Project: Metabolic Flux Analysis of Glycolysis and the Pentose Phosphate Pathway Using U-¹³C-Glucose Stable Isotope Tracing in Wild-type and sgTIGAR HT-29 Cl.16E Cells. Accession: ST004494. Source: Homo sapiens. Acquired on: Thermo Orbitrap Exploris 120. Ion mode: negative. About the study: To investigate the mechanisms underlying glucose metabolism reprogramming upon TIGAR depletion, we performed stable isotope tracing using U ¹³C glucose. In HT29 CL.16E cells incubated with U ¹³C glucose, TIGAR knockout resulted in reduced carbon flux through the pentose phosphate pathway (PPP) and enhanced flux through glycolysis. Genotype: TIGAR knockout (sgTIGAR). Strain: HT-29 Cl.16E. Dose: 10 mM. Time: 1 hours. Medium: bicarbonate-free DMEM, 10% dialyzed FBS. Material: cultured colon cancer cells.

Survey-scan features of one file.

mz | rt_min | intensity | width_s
141.8681 | 0.06 | 2.8e5 | 2
73.0295 | 0.06 | 3.6e5 | 4
189.8580 | 0.06 | 2.9e5 | 9
143.8652 | 0.06 | 2.0e5 | 6
162.8391 | 0.07 | 4.4e5 | 10
187.8610 | 0.07 | 4.0e5 | 10
232.9754 | 0.07 | 7.6e5 | 13
160.8420 | 0.09 | 4.3e5 | 9
168.9894 | 0.09 | 6.8e5 | 2
141.8682 | 0.09 | 2.8e5 | 8
116.9287 | 0.10 | 3.4e5 | 2
73.0295 | 0.12 | 3.3e5 | 4
116.9285 | 0.13 | 3.6e5 | 2
73.0295 | 0.15 | 3.3e5 | 1
168.9894 | 0.15 | 6.8e5 | 5
116.9286 | 0.16 | 3.6e5 | 1
85.9996 | 0.17 | 2.4e5 | 2
116.9286 | 0.18 | 3.8e5 | 5
119.9470 | 0.19 | 4.5e5 | 3
73.0295 | 0.20 | 3.1e5 | 3
168.9894 | 0.21 | 6.7e5 | 4
162.8395 | 0.21 | 2.1e5 | 2
119.9470 | 0.24 | 4.5e5 | 2
143.9915 | 0.25 | 3.8e5 | 12
116.9286 | 0.25 | 3.9e5 | 1
168.9894 | 0.26 | 6.4e5 | 2
73.0295 | 0.26 | 2.7e5 | 2
73.0295 | 0.28 | 2.9e5 | 2
85.9996 | 0.29 | 2.3e5 | 4
143.9915 | 0.30 | 3.8e5 | 2
85.0043 | 0.31 | 5.1e5 | 11
143.9914 | 0.31 | 3.5e5 | 1
119.9470 | 0.33 | 4.7e5 | 3
915.5990 | 0.33 | 3.9e5 | 2
516.9549 | 0.33 | 2.1e5 | 2
614.9529 | 0.33 | 1.8e5 | 1
822.9324 | 0.34 | 9.3e5 | 2
407.2955 | 0.34 | 9.2e5 | 2
611.0630 | 0.34 | 7.4e5 | 1
655.4216 | 0.34 | 6.4e5 | 2
988.9174 | 0.34 | 4.1e5 | 2
661.4391 | 0.34 | 3.8e5 | 1
585.3288 | 0.34 | 3.2e5 | 1
623.0647 | 0.34 | 1.6e6 | 2
443.2476 | 0.34 | 1.2e6 | 2
242.1762 | 0.34 | 7.9e5 | 2
627.0584 | 0.34 | 5.9e5 | 1
425.3062 | 0.34 | 4.8e5 | 2
149.0096 | 0.34 | 3.1e5 | 1
567.2860 | 0.34 | 2.6e5 | 2
447.0640 | 0.34 | 2.3e5 | 1
325.2175 | 0.34 | 2.3e5 | 1
534.2629 | 0.34 | 2.1e5 | 1
463.3792 | 0.34 | 2.0e5 | 1
184.9843 | 0.34 | 1.8e5 | 2
656.9470 | 0.35 | 1.5e6 | 2
437.2405 | 0.35 | 1.2e6 | 1
543.2963 | 0.35 | 1.1e6 | 2
860.5345 | 0.35 | 1.0e6 | 1
555.2857 | 0.35 | 9.4e5 | 2
507.2880 | 0.35 | 8.8e5 | 2
375.2423 | 0.35 | 7.8e5 | 2
626.0394 | 0.35 | 6.8e5 | 3
91.0221 | 0.35 | 6.5e5 | 2
390.2399 | 0.35 | 6.0e5 | 2
417.2508 | 0.35 | 5.7e5 | 1
201.0255 | 0.35 | 4.9e5 | 14
862.4450 | 0.35 | 4.5e5 | 1
297.0472 | 0.35 | 4.5e5 | 4
527.0881 | 0.35 | 4.3e5 | 1
481.2022 | 0.35 | 4.1e5 | 2
558.2601 | 0.35 | 4.0e5 | 2
219.1754 | 0.35 | 3.9e5 | 3
313.0785 | 0.35 | 3.6e5 | 1
375.1850 | 0.35 | 3.4e5 | 2
243.8994 | 0.35 | 3.2e5 | 1
299.0264 | 0.35 | 3.2e5 | 1
402.1346 | 0.35 | 3.1e5 | 2
529.0853 | 0.35 | 3.0e5 | 1
518.9669 | 0.35 | 2.9e5 | 1
141.8681 | 0.35 | 2.2e5 | 2
209.9490 | 0.35 | 2.2e5 | 2
160.9355 | 0.35 | 2.1e5 | 2
612.9563 | 0.35 | 2.0e5 | 1
559.2910 | 0.35 | 1.9e5 | 1
205.1597 | 0.35 | 1.8e6 | 2
321.2069 | 0.35 | 1.8e6 | 2
250.1449 | 0.35 | 1.7e6 | 2
301.1661 | 0.35 | 1.6e6 | 2
410.2216 | 0.35 | 1.4e6 | 2
116.9286 | 0.35 | 1.3e6 | 4
865.5020 | 0.35 | 1.2e6 | 2
221.1547 | 0.35 | 1.0e6 | 3
417.3222 | 0.35 | 9.0e5 | 2
389.2907 | 0.35 | 6.2e5 | 2
468.9703 | 0.35 | 5.9e5 | 1
475.2620 | 0.35 | 4.4e5 | 2
678.3856 | 0.35 | 4.2e5 | 1
373.0451 | 0.35 | 3.9e5 | 2
381.2470 | 0.35 | 3.6e5 | 1
